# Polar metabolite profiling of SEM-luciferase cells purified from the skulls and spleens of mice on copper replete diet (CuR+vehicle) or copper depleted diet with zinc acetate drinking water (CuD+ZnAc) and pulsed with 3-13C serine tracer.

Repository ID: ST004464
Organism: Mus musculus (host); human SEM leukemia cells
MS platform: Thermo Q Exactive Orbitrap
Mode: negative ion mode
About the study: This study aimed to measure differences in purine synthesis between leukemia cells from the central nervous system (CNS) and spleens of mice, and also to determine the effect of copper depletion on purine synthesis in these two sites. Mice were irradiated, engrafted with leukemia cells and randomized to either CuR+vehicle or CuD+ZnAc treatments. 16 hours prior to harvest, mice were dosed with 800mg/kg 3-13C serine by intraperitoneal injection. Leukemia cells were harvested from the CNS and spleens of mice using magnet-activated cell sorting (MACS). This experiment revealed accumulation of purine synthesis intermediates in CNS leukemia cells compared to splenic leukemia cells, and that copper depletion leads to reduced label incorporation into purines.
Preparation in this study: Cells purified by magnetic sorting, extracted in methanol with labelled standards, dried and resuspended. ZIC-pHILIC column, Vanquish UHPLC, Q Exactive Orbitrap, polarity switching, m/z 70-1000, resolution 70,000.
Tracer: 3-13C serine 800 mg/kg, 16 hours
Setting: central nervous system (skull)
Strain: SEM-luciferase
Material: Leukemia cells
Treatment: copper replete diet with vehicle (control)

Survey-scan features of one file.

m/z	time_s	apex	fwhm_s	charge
98.949	4	3.0e5	19	-
153.997	7	2.6e6	21	-
125.900	9	3.5e5	27	-
135.945	24	2.7e6	7	-
135.945	29	2.8e6	5	-
114.936	32	2.3e5	6	-
130.042	40	1.4e5	11	-
198.078	40	9.0e4	18	-
416.843	41	1.5e5	95	-
125.900	43	3.2e5	42	-
135.945	44	3.1e6	19	-
350.871	46	1.8e5	94	-
114.936	51	3.1e5	22	-
155.001	55	9.2e4	15	-
440.862	57	8.4e4	81	-
132.057	59	5.7e5	5	-
107.037	59	4.8e5	7	-
163.063	59	4.5e5	5	-
121.052	59	3.2e5	8	-
148.052	59	3.0e5	7	-
122.036	59	2.2e5	8	-
118.041	59	1.5e5	15	-
92.026	59	8.7e4	29	-
114.936	64	2.7e5	5	-
190.036	64	8.2e4	13	-
173.958	64	8.2e4	19	-
193.088	66	7.8e4	16	-
145.052	67	9.9e4	7	-
135.945	68	3.5e6	21	-
178.935	68	2.2e5	71	-
334.897	69	2.7e5	95	-
220.888	71	1.4e5	61	-
100.986	72	2.6e6	164	-
204.914	72	6.8e5	84	-
140.979	72	4.1e5	83	-
184.968	72	3.7e5	89	-
145.984	72	1.8e5	69	-
114.936	73	2.9e5	13	-
200.943	73	8.3e4	78	-
106.041	74	2.3e6	5	-
